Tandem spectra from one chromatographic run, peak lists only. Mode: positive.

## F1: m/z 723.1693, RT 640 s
87.0439 385
117.0916 99
157.1227 117
200.1207 153
258.1682 123
337.1073 143
338.1135 93
611.5845 89
679.4634 109
685.4398 999
686.4433 309
706.4859 83
719.4971 174
720.4669 87
720.9592 113
721.4693 170
721.5153 240
721.6011 115
723.1672 400

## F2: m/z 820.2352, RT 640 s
87.0443 999
101.0945 244
175.1339 182
203.1230 201
287.1890 215
309.2298 220
319.2156 177
337.1100 306
341.1836 215
379.2506 186
409.2757 186
417.2539 186
467.3190 205
533.4260 225
676.4564 177
686.8219 191
763.8452 249
778.9603 244
797.3537 186
802.8941 569
803.2260 617
803.5546 492
803.7997 182
806.5875 253
816.0613 320
816.2842 196
816.5616 741
816.6485 191
816.9240 177
817.0368 186
817.0942 291
817.7366 244
818.2167 220
818.5797 359
820.2393 760

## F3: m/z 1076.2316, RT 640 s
81.0291 30
87.0466 64
117.0918 30
177.1175 40
203.1371 52
337.0932 33
564.3889 33
580.0165 36
699.4915 30
704.4172 34
704.9501 36
706.5121 48
706.8229 33
707.1603 40
729.0048 32
739.4932 36
768.2092 34
803.2070 37
803.5245 33
861.2722 33
902.1198 41
912.6657 32
917.6210 40
922.9965 33
980.6667 32
998.7092 30
1048.2277 49
1053.6509 33
1067.2729 32
1073.2516 266
1073.3311 38
1073.7610 169
1074.2755 91
1074.4658 48
1074.6145 44
1076.2356 999

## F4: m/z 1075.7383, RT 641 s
81.0309 28
87.0429 134
157.1227 75
175.1238 54
196.9593 34
204.1301 57
279.1877 32
305.0257 29
319.2119 32
333.1036 30
371.2502 30
372.2584 31
412.2736 50
506.8311 31
591.3827 35
706.4765 32
724.8227 29
728.9958 29
735.1726 36
767.5427 29
822.2299 45
938.1260 36
989.1785 35
1047.7357 52
1047.7782 51
1048.7473 42
1053.7504 36
1054.2209 31
1054.7523 32
1054.7906 37
1068.3547 30
1069.7487 39
1072.2999 31
1073.2550 155
1073.7482 218
1075.7329 999

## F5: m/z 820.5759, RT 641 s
81.0308 210
87.0436 303
93.0743 219
101.0979 275
153.1293 177
158.9625 224
203.1394 168
226.9529 205
229.1419 215
258.1637 303
267.1765 168
389.2561 215
417.2525 191
445.2792 224
447.2905 168
609.6265 168
626.9452 177
706.4932 233
786.5739 177
793.5434 177
802.8964 467
803.2087 355
803.2424 303
803.5600 280
806.1946 224
806.5486 229
807.9924 177
812.5692 173
816.0727 243
816.5603 453
816.6869 271
817.0595 327
818.2869 219
818.5922 341
818.9196 415
820.5742 999

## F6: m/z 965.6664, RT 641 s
87.0467 171
145.0825 81
248.1588 115
264.1797 84
299.1482 115
302.7035 140
337.1049 93
425.1614 78
465.4104 109
484.3792 84
647.5186 81
733.2723 78
772.4734 81
803.9036 84
803.9880 100
804.2681 118
822.2053 103
822.2906 115
861.9504 78
882.6051 100
921.6196 109
931.1360 165
931.6684 81
939.2505 81
939.9893 78
943.1489 121
943.6699 87
961.1539 258
961.6625 202
961.7361 125
961.7749 100
962.1528 87
963.1896 401
963.5836 140
963.6917 333
965.6630 999

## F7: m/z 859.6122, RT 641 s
99.0797 201
117.0910 176
331.2068 151
438.2956 206
438.8033 156
447.2912 206
467.3108 268
496.3337 318
525.3535 167
525.8564 156
554.3773 407
554.8792 142
563.3762 209
583.3934 165
603.0908 145
612.9229 271
621.4208 243
641.4299 167
708.8792 142
737.5275 254
787.5730 148
793.5387 145
795.5471 151
802.8961 380
803.2344 494
803.5660 190
803.8887 181
853.5815 190
854.6010 148
856.2659 167
857.6002 159
857.6859 181
857.9570 215
859.6189 999

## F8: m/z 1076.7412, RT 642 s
87.0448 69
200.1237 37
203.1325 27
261.1735 29
354.1616 22
417.1306 23
446.9065 26
604.4199 26
679.4877 27
680.9578 21
802.2427 29
803.2137 28
822.5446 26
941.5550 22
946.9310 23
988.7136 22
994.6392 25
1046.7297 23
1047.7141 29
1048.2683 46
1048.7363 47
1052.7471 35
1053.2484 62
1054.2312 38
1066.6531 24
1070.7266 25
1073.2520 203
1073.6307 26
1073.6949 26
1073.7557 350
1073.9906 22
1074.2469 180
1074.3159 50
1074.7853 58
1076.7400 999

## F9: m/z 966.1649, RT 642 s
101.0764 63
158.9684 97
235.1730 73
301.0608 87
312.1871 105
337.1060 68
379.7404 63
443.2650 79
493.4424 66
529.0109 79
590.3090 68
706.4907 118
710.0206 89
726.5532 102
803.9047 81
860.5826 71
861.0314 129
893.1521 76
899.9468 118
903.6685 66
919.6121 66
922.6079 71
942.6633 97
943.1465 66
943.2185 115
946.8983 76
960.6882 73
961.7005 66
962.1609 73
962.7109 92
963.1808 296
963.2581 79
963.6915 294
964.1175 92
964.1916 296
966.1663 999

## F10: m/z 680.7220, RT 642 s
337.1068 496
338.1061 75
365.1368 999
366.1416 209
495.2659 31
663.4552 47
677.4077 111
677.4825 32
678.4113 70
680.7212 106

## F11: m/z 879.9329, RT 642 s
117.0887 119
137.1118 115
200.1217 190
217.1043 166
226.9384 112
242.2826 196
298.9903 129
337.1101 183
393.2754 112
499.3502 125
590.9001 112
622.4393 108
678.5272 108
728.9985 122
803.2424 108
809.5145 129
822.2291 159
844.0866 224
849.9351 108
860.9525 369
861.2634 288
861.6030 227
861.9263 152
862.2928 302
864.5794 152
864.9333 115
875.6580 129
876.6406 264
876.9396 190
877.0043 183
877.6666 125
877.7462 115
878.2316 129
878.3010 342
879.9282 999

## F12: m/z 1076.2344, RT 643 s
87.0435 126
157.0937 24
200.1214 27
258.1100 32
261.1700 45
269.1606 26
289.0122 28
360.2220 31
417.2534 51
430.2925 26
743.0289 25
803.2393 39
815.5473 26
853.6187 35
861.5788 29
981.2072 32
989.1670 27
1019.3882 30
1030.7261 31
1035.0430 30
1047.7252 87
1048.7391 31
1050.8936 27
1052.7103 51
1053.2278 31
1053.7363 37
1065.7913 34
1070.3715 30
1072.2957 39
1072.7538 31
1073.1671 36
1073.2777 113
1073.7532 220
1074.1769 44
1074.2626 235
1076.2338 999

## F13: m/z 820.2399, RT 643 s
81.0310 264
87.0432 574
157.1258 225
293.1858 213
354.2248 174
481.3330 191
503.3152 200
525.3541 276
765.3122 170
786.5492 230
802.8892 719
803.2156 425
803.5754 238
815.5654 340
816.0568 451
816.4402 166
816.5673 808
817.2263 166
817.5568 582
817.6385 204
818.0741 310
818.2278 183
818.2853 213
818.4530 162
818.5856 489
820.2347 999

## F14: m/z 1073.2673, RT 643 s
87.0416 583
117.0959 185
145.0880 168
174.9504 179
229.1460 173
253.1461 185
329.0653 162
337.1339 196
424.9011 191
480.2857 220
533.3594 225
597.4101 283
602.3903 162
667.4503 185
725.5252 185
757.5125 179
765.5063 202
783.5345 162
796.5430 208
798.0442 243
799.5283 202
822.1028 214
885.3458 173
904.6060 173
931.1030 156
984.1032 191
988.6785 202
1023.7018 289
1024.2256 208
1032.2147 202
1052.7194 318
1053.2061 220
1069.7429 237
1070.7699 185
1071.3145 185
1073.2537 999

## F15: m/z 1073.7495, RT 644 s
81.0229 81
87.0439 462
200.1229 202
261.1673 85
310.2735 75
313.1893 85
364.2121 81
365.1373 133
371.2420 98
401.1523 88
435.2919 88
441.2841 94
515.3156 98
533.3091 104
534.2760 75
705.9636 91
707.4442 156
757.5049 111
761.5320 78
803.2213 189
817.5764 75
825.5488 104
855.5875 81
861.6049 107
921.5909 117
939.6550 88
1001.0903 117
1004.2069 107
1024.7256 98
1052.7262 260
1053.2323 215
1054.2355 150
1069.7129 160
1070.7474 101
1071.7876 127
1073.7443 999

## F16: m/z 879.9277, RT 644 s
87.0413 127
201.0725 116
233.0841 133
235.1116 130
380.2414 120
417.2423 116
421.2758 120
431.2937 130
507.3272 137
533.0396 137
686.8148 127
716.6482 116
758.5161 123
783.6730 116
784.2173 123
796.8613 133
815.0271 185
845.0818 120
860.9264 493
861.2751 400
861.5918 339
861.9036 130
864.9474 257
875.6199 147
876.9514 130
877.3107 151
877.6001 161
877.6991 212
877.7570 144
877.9536 243
878.2868 455
879.9337 999

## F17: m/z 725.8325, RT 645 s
81.0269 37
87.0444 99
99.0815 34
117.0897 60
175.1342 37
200.1214 49
203.1248 53
233.1741 37
258.1671 43
285.8510 24
302.7090 36
646.9297 25
663.4550 25
685.4376 325
686.4433 131
687.4388 60
706.1586 96
706.4849 86
706.8253 42
718.4999 26
722.5098 32
722.8976 26
723.1671 188
723.5013 184
723.8369 167
724.1727 120
724.2444 25
725.8281 999

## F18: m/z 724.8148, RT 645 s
87.0441 175
101.0696 74
101.0980 78
117.0894 49
200.1274 57
203.1259 130
233.1743 62
273.1888 46
287.1828 50
365.1268 46
655.4279 41
685.4382 411
686.4500 83
706.1521 73
706.8196 40
707.1721 51
721.4959 111
721.5960 54
722.5007 55
722.8927 45
723.1642 227
724.8162 999

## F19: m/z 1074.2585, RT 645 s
81.0290 91
87.0455 456
117.0901 128
197.1100 91
227.1346 102
337.1068 91
341.1929 113
381.2710 142
480.3362 109
515.3191 95
533.3295 106
648.4383 98
765.5172 139
784.9768 91
818.0020 131
881.0911 120
902.1262 98
972.9361 98
975.6830 175
996.6323 109
1024.2076 128
1030.2367 164
1040.7043 106
1052.7163 219
1053.2136 368
1053.7059 131
1070.7732 222
1071.7589 120
1072.3236 102
1074.2681 999

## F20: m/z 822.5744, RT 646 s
87.0438 256
117.0915 78
145.0849 68
197.1171 80
203.1212 80
264.1114 72
438.2970 71
479.5592 65
495.3178 74
626.9066 62
641.4275 80
685.4354 83
699.4742 74
751.3371 66
758.4908 59
777.5486 98
802.8909 285
803.2263 245
803.5598 151
803.8802 74
806.5641 69
815.1857 62
818.5875 81
818.9150 62
819.2281 87
819.9072 253
820.2423 312
820.5595 353
820.7045 62
820.8981 199
821.0463 95
822.5645 999

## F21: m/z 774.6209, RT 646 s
101.0943 84
171.9488 87
174.9939 95
186.1203 90
233.1542 67
244.1712 84
250.2024 76
284.3002 78
338.9749 78
345.2038 73
358.2162 67
464.2183 64
470.0589 87
493.8419 70
494.5554 73
496.3410 84
706.6295 999
707.1570 87
707.4391 78
707.6270 258
708.6474 190
725.1262 87
725.8287 118
726.1866 98
726.4950 76
726.8395 90
728.6106 76
729.0005 76
753.2648 81
755.8193 84
770.5430 67
770.6248 101
771.5068 106
771.6121 109
772.6178 129
772.6691 78

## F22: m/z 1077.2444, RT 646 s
81.0305 46
87.0464 83
317.2198 30
737.4804 31
766.5056 30
834.5839 32
882.5923 32
970.6783 35
1048.2013 32
1052.7388 68
1053.2134 86
1053.2404 109
1053.7267 71
1073.2606 128
1073.7505 205
1074.2500 127
1074.7557 86
1074.7937 65
1075.2340 47
1075.5829 43
1075.7296 999
1077.2428 837

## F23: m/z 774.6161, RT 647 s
115.0884 113
131.0195 95
158.9711 77
159.1401 82
190.1187 92
226.9501 100
261.1806 125
302.2120 72
345.7333 90
365.1325 105
469.8340 77
522.9457 79
525.3389 79
567.1980 87
575.5503 74
630.0732 77
642.0538 85
706.5140 105
706.6379 999
707.6423 369
707.9628 77
708.6360 151
725.1454 82
725.8199 115
727.1390 72
728.5323 82
728.6297 125
750.1661 108
770.5186 77
770.6301 156
771.0027 102
771.0493 85
771.6325 346
772.5096 115
772.8403 85
773.0347 97

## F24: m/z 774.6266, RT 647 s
90.9752 68
117.0902 51
186.1255 72
226.9519 188
251.1796 44
255.2737 46
294.9403 55
314.2000 49
337.1047 89
360.9371 55
379.2557 70
394.2073 55
431.2980 66
435.3493 46
458.9337 63
463.3098 43
557.9124 58
612.4251 43
632.4572 43
676.5278 48
706.5739 60
706.6309 999
707.6379 532
707.6931 92
708.6371 153
728.5990 78
729.6249 46
730.9877 58
749.1797 56
770.6160 68
770.9290 63
770.9843 56
771.0696 53
771.3843 65
771.4902 44
771.6456 66

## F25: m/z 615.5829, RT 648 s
89.0583 94
91.0534 35
203.1276 63
210.9850 44
224.9206 32
249.9884 31
264.0110 29
295.1832 37
304.2847 29
337.1072 44
339.1390 31
341.1295 39
368.1364 51
383.2045 34
449.1201 41
450.9641 32
468.7448 31
477.9847 38
515.4460 45
546.4332 34
554.2970 29
570.3927 31
573.3647 42
575.3602 31
606.3889 29
612.3478 38
612.4222 118
612.9133 80
613.3987 32
613.4369 69
613.5286 29
613.6196 29
613.7661 45
615.5792 999

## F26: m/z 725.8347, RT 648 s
87.0448 67
117.0913 55
175.1333 34
203.1265 18
206.1426 18
215.1428 22
305.8752 23
325.2224 28
389.2574 24
438.2903 22
496.3310 20
525.3649 30
563.3759 18
679.4524 20
685.4342 177
686.4383 86
706.1508 23
718.1758 19
722.5133 34
723.0153 21
723.1634 87
723.4959 106
723.8429 109
724.1786 127
725.8350 999

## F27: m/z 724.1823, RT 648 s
87.0436 367
99.0783 118
101.0945 115
117.0913 104
203.1315 100
233.1743 110
244.1628 111
438.2855 106
447.2933 93
496.3366 208
505.3381 109
561.3501 102
621.4177 158
685.4365 999
686.4363 133
705.4510 93
720.5160 126
721.4875 121
721.5493 140
721.6276 109
722.5024 111
724.1883 298

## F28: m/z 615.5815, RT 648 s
99.0812 18
117.0809 24
158.1234 21
213.1487 26
227.9683 19
228.7423 19
235.9490 24
289.1344 18
293.1998 20
311.2218 21
330.2466 19
337.1255 34
359.9034 18
370.2311 19
497.5129 19
548.9138 22
559.5153 26
561.3188 19
572.9733 19
583.3759 26
590.4021 17
611.6431 20
611.7632 24
611.8412 22
611.9062 50
612.4058 119
612.4570 27
612.8427 26
612.8914 29
613.4332 60
615.5826 999

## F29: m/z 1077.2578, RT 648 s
80.9499 32
87.0426 100
115.0760 31
175.1396 40
200.1167 31
203.1357 32
226.9495 40
229.1328 39
337.1074 31
393.2366 27
411.2698 31
515.3318 27
662.4634 27
763.0405 29
795.5513 41
838.6171 27
855.6119 33
960.1537 37
1028.7258 47
1048.2236 29
1049.1730 34
1052.5281 32
1052.7303 72
1053.2113 90
1054.2260 42
1073.1868 63
1073.2401 157
1073.7432 101
1074.2734 178
1074.3889 30
1074.7643 91
1074.8293 42
1075.1674 32
1075.2772 98
1075.7318 775
1077.2516 999

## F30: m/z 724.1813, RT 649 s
81.0310 164
87.0452 468
117.0907 528
175.1336 174
203.1246 144
229.1387 113
233.1698 174
273.1832 201
447.3012 163
448.3112 110
467.3076 145
496.3312 120
525.3589 131
563.3803 140
677.4384 161
679.4586 259
685.4376 999
686.4471 358
720.5038 166
721.5236 161
722.5118 113
724.1803 337

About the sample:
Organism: Homo sapiens
MS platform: maXis
Study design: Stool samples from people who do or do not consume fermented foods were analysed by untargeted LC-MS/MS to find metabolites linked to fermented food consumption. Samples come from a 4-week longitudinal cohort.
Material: feces
Dataset: Danone fermentation study
MassIVE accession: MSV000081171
